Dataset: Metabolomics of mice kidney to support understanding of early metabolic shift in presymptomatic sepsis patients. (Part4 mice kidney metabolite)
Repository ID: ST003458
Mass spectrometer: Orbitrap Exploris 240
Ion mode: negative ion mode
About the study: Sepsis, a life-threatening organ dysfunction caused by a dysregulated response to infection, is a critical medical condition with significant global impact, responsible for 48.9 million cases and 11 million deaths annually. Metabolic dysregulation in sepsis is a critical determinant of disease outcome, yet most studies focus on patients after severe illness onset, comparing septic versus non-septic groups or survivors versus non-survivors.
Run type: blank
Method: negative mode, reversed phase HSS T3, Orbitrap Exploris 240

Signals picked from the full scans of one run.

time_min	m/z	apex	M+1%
1.55	207.931	1.1e6	-
1.55	116.929	4.1e5	-
1.55	101.941	3.2e5	5
1.55	123.902	2.2e5	-
1.55	352.853	1.9e5	-
1.55	133.907	1.8e5	-
1.55	101.934	1.5e5	-
1.55	275.919	1.3e5	-
1.55	115.921	1.1e5	-
1.56	235.926	4.2e6	5
1.56	225.897	3.2e6	3
1.56	135.902	2.6e6	3
1.56	125.873	1.9e6	-
1.56	233.931	2.5e5	-
1.56	238.875	2.4e5	-
1.56	293.885	2.1e5	-
1.56	303.913	2.0e5	-
1.56	143.935	2.0e5	-
1.56	248.904	1.9e5	-
1.56	656.715	1.5e5	32
1.56	91.912	1.2e5	-
1.58	102.949	2.7e5	-
1.61	163.847	3.7e5	-
1.61	119.908	2.1e5	-
1.66	102.949	2.5e5	-
1.69	265.890	1.3e5	-
1.70	133.907	1.1e5	-
1.86	127.870	1.2e6	-
1.86	100.934	8.0e5	-
1.88	123.902	1.9e5	-
1.90	68.996	5.7e5	-
1.90	89.024	4.2e5	-
1.90	228.846	1.4e5	-
1.92	283.856	1.3e5	-
1.94	100.934	4.1e5	-
1.97	207.837	9.1e5	-
1.98	205.840	8.6e5	-
1.98	209.834	2.9e5	-
1.98	165.844	1.3e5	-
2.00	221.842	1.1e5	-
2.04	68.996	4.8e5	-
2.05	102.949	2.7e5	-
2.08	100.934	5.2e5	-
2.14	119.908	1.6e5	-
2.19	100.934	2.1e6	-
2.19	129.936	8.1e5	-
2.19	144.923	5.3e5	4
2.19	116.929	4.4e5	-
2.19	85.947	2.5e5	-
2.19	101.934	2.3e5	-
2.19	134.895	1.8e5	-
2.19	115.921	1.6e5	-
2.19	163.897	1.2e5	-
2.19	130.936	1.1e5	-
2.19	200.859	1.1e5	-
2.34	127.870	1.1e6	-
2.39	102.949	2.5e5	-
2.53	137.899	6.2e5	3
2.57	125.873	1.7e6	-
2.61	102.949	2.6e5	-
2.67	123.902	1.8e5	-
2.74	68.996	4.2e5	-
2.82	89.024	3.6e5	-
2.82	123.902	1.7e5	-
2.83	133.907	1.3e5	-
2.87	125.873	1.7e6	-
2.95	123.902	1.7e5	-
3.14	68.996	4.6e5	-
3.14	102.949	2.6e5	-
3.16	123.902	1.7e5	-
3.19	173.926	3.2e5	-
3.19	99.926	1.2e5	-
3.19	200.859	1.0e5	-
3.28	68.996	4.3e5	-
3.28	102.949	3.0e5	-
3.31	133.907	1.2e5	-
3.41	125.873	1.7e6	-
3.62	102.949	2.7e5	-
3.64	199.899	2.0e5	-
3.65	125.873	1.7e6	-
3.75	102.949	2.7e5	-
3.76	133.907	1.2e5	-
3.85	102.949	2.8e5	-
3.92	119.908	1.5e5	-
3.97	100.934	7.4e5	-
3.98	135.902	2.0e6	-
4.01	145.931	2.6e6	-
4.01	102.949	3.0e5	-
4.01	132.868	1.6e5	-
4.01	134.865	1.3e5	-
4.02	231.932	8.0e5	-
4.02	187.942	6.8e5	-
4.02	286.081	3.6e5	6
4.02	353.060	2.9e5	13
4.02	331.078	2.8e5	14
4.02	399.065	1.7e5	15
4.02	606.944	1.4e5	32
4.02	298.050	1.1e5	-
4.02	343.031	1.1e5	21
4.03	285.073	2.0e6	-
4.03	380.224	1.5e6	17
4.03	426.230	9.1e5	17
4.03	68.996	7.7e5	-
4.03	275.044	4.1e5	-
4.03	494.217	3.8e5	19
4.03	379.218	3.8e5	-
4.03	241.083	3.7e5	-
4.03	444.011	2.6e5	25
4.03	336.235	2.5e5	18
4.03	425.224	2.3e5	-
4.03	521.382	2.0e5	22
4.03	370.196	1.9e5	-
4.03	265.015	1.8e5	-
4.03	448.212	1.6e5	21
4.03	231.054	1.4e5	-
4.03	283.077	1.3e5	19
4.03	277.041	1.3e5	-
4.03	276.052	1.2e5	-
4.03	294.088	1.2e5	-
4.03	267.012	1.1e5	-
4.03	378.229	1.1e5	-
4.04	284.066	2.7e5	-
4.11	100.934	8.6e5	-
4.11	119.908	1.7e5	-
4.14	189.871	1.2e5	-
4.15	144.923	2.3e5	-
4.16	275.918	1.1e5	-
4.17	89.024	3.8e5	-
4.17	123.902	1.9e5	-
4.19	102.949	2.7e5	-
4.19	656.715	1.4e5	35
4.19	511.793	1.3e5	-
4.19	352.853	1.3e5	9
4.20	135.902	2.2e6	-
4.20	137.899	6.7e5	-
4.20	100.934	6.0e5	-
4.20	219.863	2.2e5	-
4.20	293.885	1.9e5	-
4.20	223.902	1.8e5	-
4.20	143.935	1.5e5	-
4.20	248.904	1.4e5	-
4.20	133.907	1.4e5	-
4.20	213.873	1.3e5	-
4.20	265.890	1.3e5	-
4.21	215.868	2.1e6	-
4.21	125.873	1.9e6	-
4.21	217.866	1.3e6	-
4.21	127.870	1.2e6	-
4.21	303.913	1.7e5	-
4.33	238.875	2.0e5	-
4.39	283.856	1.4e5	-
4.43	89.024	4.4e5	-
4.43	100.934	3.6e5	-
4.43	102.949	2.7e5	-
4.46	145.931	1.8e6	-
4.47	100.934	4.1e5	-
4.50	133.907	1.1e5	-
4.52	227.905	1.7e5	-
4.62	161.850	3.5e5	4
4.69	100.934	7.1e5	-
4.69	133.907	1.1e5	-
4.70	207.837	9.0e5	-
4.70	129.867	2.0e5	-
4.76	257.819	1.0e5	-
4.77	219.845	2.8e5	-
4.85	125.873	1.7e6	-
4.86	100.934	4.5e5	-
4.88	133.907	1.1e5	-
4.93	102.949	2.9e5	-
5.03	100.934	5.9e5	-
5.03	116.929	2.1e5	-
5.20	229.874	2.3e5	-
5.20	255.822	1.1e5	-
5.27	102.949	3.0e5	-
5.28	100.934	3.1e5	-
5.32	180.900	2.1e5	-
5.32	221.842	1.8e5	-
5.34	163.847	3.7e5	-
5.34	195.811	2.0e5	-
5.34	148.879	1.6e5	-
5.34	133.907	1.1e5	-
5.35	205.840	8.3e5	-
5.35	100.934	6.2e5	-
5.35	209.834	3.0e5	-
5.35	197.808	2.5e5	-
5.35	228.846	1.6e5	-
5.35	201.889	1.4e5	-
5.35	119.908	1.4e5	-
5.35	165.844	1.3e5	-
5.35	199.805	1.3e5	-
5.35	230.843	1.1e5	-
5.41	211.918	3.6e5	-
5.45	213.915	1.0e5	-
5.47	102.949	3.1e5	-
5.47	336.859	2.2e5	-
5.48	221.947	4.8e5	-
5.48	177.957	2.5e5	-
5.48	167.928	1.9e5	-
5.50	145.931	2.4e6	-
5.50	133.907	1.2e5	-
5.51	263.026	2.9e5	-
5.52	444.168	7.0e6	32
5.52	172.122	4.5e6	9
5.52	490.174	3.9e6	24
5.52	617.297	3.9e6	30
5.52	231.932	2.7e6	-
5.52	187.942	2.3e6	-
5.52	68.996	2.1e6	1
5.52	571.292	1.4e6	37
5.52	318.052	1.3e6	12
5.52	461.220	1.1e6	21
5.52	308.024	1.0e6	12
5.52	434.139	9.2e5	-
5.52	607.269	8.0e5	-
5.52	435.146	7.9e5	-
5.52	297.995	7.3e5	8
5.52	273.055	6.8e5	9
5.52	400.178	6.7e5	20
5.52	359.055	6.6e5	-
5.52	475.983	5.4e5	32
5.52	685.285	5.1e5	38
5.52	512.156	4.5e5	-
5.52	513.163	4.0e5	25
5.52	442.173	3.9e5	31
5.52	447.177	2.9e5	-
5.52	603.107	2.7e5	-
5.52	154.089	2.7e5	-
5.52	436.135	2.6e5	-
5.52	232.931	2.6e5	-
5.52	326.060	2.4e5	17
5.52	488.178	2.4e5	-
5.52	437.143	2.3e5	-
5.52	188.941	2.0e5	-
5.52	255.044	1.9e5	-
5.52	390.149	1.9e5	-
5.52	321.001	1.8e5	-
5.52	240.109	1.8e5	-
5.52	307.986	1.7e5	-
5.52	480.145	1.6e5	-
5.52	386.039	1.5e5	-
5.52	157.931	1.3e5	-
5.52	229.937	1.3e5	-
5.52	331.030	1.2e5	-
5.52	429.977	1.1e5	-
5.52	309.983	1.1e5	-
5.52	143.952	1.0e5	-
5.53	443.162	9.4e5	-
5.53	616.290	6.4e5	-
5.53	489.167	5.1e5	-
5.53	171.116	2.6e5	-
5.53	302.080	1.3e5	-
5.53	460.214	1.2e5	-
5.53	305.989	1.2e5	-
5.53	591.107	1.0e5	-
5.53	433.133	1.0e5	-
5.53	262.018	1.0e5	-
5.54	317.044	2.5e6	-
5.54	558.161	8.9e5	24
5.54	307.016	5.2e5	-
5.54	363.050	2.7e5	-
5.54	457.146	1.7e5	-
5.54	316.038	1.7e5	-
5.54	557.154	1.5e5	-
5.54	548.132	1.5e5	-
5.54	315.049	1.5e5	-
5.54	376.011	1.4e5	-
5.54	463.982	1.2e5	-
5.56	160.842	4.9e5	3
5.56	132.868	2.6e5	-
5.56	126.881	2.5e5	-
5.56	134.865	1.9e5	-
5.56	170.833	1.8e5	-
5.56	128.878	1.5e5	-
5.56	164.836	1.5e5	-
5.56	172.830	1.2e5	-
5.56	256.955	1.1e5	-
5.57	229.874	2.5e5	-
5.57	168.836	1.3e5	-
5.59	255.822	1.1e5	-
5.59	257.819	1.1e5	-
5.62	125.873	1.8e6	-
5.62	197.902	2.6e5	-
5.62	197.808	2.4e5	-
5.62	129.867	1.9e5	-
5.62	187.873	1.6e5	-
5.62	199.805	1.2e5	-
5.62	283.856	1.2e5	-
5.63	127.870	1.1e6	-
5.63	205.840	8.6e5	-
5.63	207.837	8.5e5	-
5.63	161.850	3.7e5	-
5.63	163.847	3.6e5	-
5.63	165.844	1.2e5	-
5.67	217.866	1.1e6	-
5.67	195.811	2.1e5	-
5.74	100.934	5.3e5	-
5.80	100.934	5.3e5	-
5.80	213.873	1.1e5	-
5.80	223.902	1.0e5	-
5.81	215.869	1.8e6	-
5.83	209.834	2.9e5	-
5.85	221.842	2.1e5	-
5.95	100.934	6.0e5	-
5.96	656.715	1.2e5	27
5.96	133.907	1.2e5	-
6.03	219.863	1.9e5	-
6.08	100.934	4.9e5	-
6.11	239.903	1.3e5	-
6.20	219.845	3.5e5	-
6.22	170.871	2.3e5	-
6.22	187.861	1.4e5	-
6.30	301.914	1.9e5	-
6.30	291.885	1.7e5	-
6.30	311.943	1.4e5	-
6.33	123.878	1.3e5	-
6.36	68.996	9.6e5	-
6.46	145.931	1.4e6	-
6.46	127.870	1.1e6	-
6.46	100.934	7.7e5	-
6.50	326.830	1.6e5	-
6.54	125.873	1.7e6	3
6.57	183.848	2.6e5	-
6.57	185.845	1.6e5	-
6.60	172.868	1.4e5	-
6.63	100.934	9.3e5	-
6.67	182.897	1.1e5	-
6.69	100.934	1.2e6	-
6.73	193.877	1.4e5	-
6.81	233.861	1.6e5	-
6.82	228.846	2.7e5	-
6.84	186.114	4.3e5	-
6.86	293.884	1.6e5	-
6.86	301.914	1.4e5	-
6.86	337.890	1.3e5	-
6.86	347.919	1.3e5	-
6.86	291.885	1.2e5	-
6.91	243.890	1.6e5	-
6.93	230.843	1.8e5	-
7.01	173.082	2.8e5	-
7.01	244.985	1.3e5	-
7.13	180.973	3.4e5	-
7.18	180.900	3.1e5	-
7.19	239.092	1.2e5	-
7.23	298.943	7.8e5	-
7.24	138.020	8.4e5	6
7.24	183.005	1.2e5	-
7.26	309.963	1.7e6	13
7.26	299.935	1.4e6	13
7.26	289.906	3.1e5	-
7.26	322.941	2.4e5	-
7.26	291.903	2.3e5	-
7.26	247.963	1.6e5	-
7.26	312.912	1.4e5	-
7.26	384.000	1.3e5	-
7.27	281.010	1.7e5	-
7.27	197.963	1.0e5	-
7.29	187.098	1.6e6	9
7.29	339.956	1.1e6	17
7.29	329.927	7.7e5	17
7.29	223.028	4.7e5	-
7.29	352.933	2.0e5	16
7.29	241.039	1.7e5	-
7.29	209.080	1.1e5	-
7.29	407.943	1.1e5	-
7.31	68.996	1.3e6	-
7.32	171.103	3.6e5	-
7.32	338.023	2.1e5	-
7.32	348.051	1.9e5	-
7.36	214.145	1.0e5	-
7.38	412.207	7.0e5	20
7.38	361.209	3.7e5	-
7.38	344.219	2.7e5	-
7.38	298.214	1.9e5	-
7.38	236.096	1.5e5	-
7.38	253.192	1.2e5	-
7.38	334.190	1.2e5	-
7.40	453.949	1.2e5	-
7.41	385.961	1.2e6	21
7.41	375.932	7.5e5	23
7.41	223.028	4.8e5	-
7.41	398.939	2.2e5	-
7.41	357.966	1.6e5	-
7.41	365.903	1.4e5	-
7.41	241.039	1.2e5	-
7.41	383.965	1.1e5	-
7.41	287.198	1.1e5	-
7.43	309.101	1.1e5	-
7.44	100.934	3.9e6	-
7.44	115.921	2.6e5	-
7.46	145.931	1.6e6	-
7.49	201.113	1.5e5	-
7.49	165.979	1.3e5	-
7.55	68.996	1.4e6	-
7.56	228.161	1.2e5	-
7.58	250.976	2.0e5	-
7.58	134.988	1.2e5	-
7.60	309.101	1.7e5	-
7.62	476.776	1.1e5	-
7.64	399.977	1.6e5	25
7.66	540.821	1.2e5	-
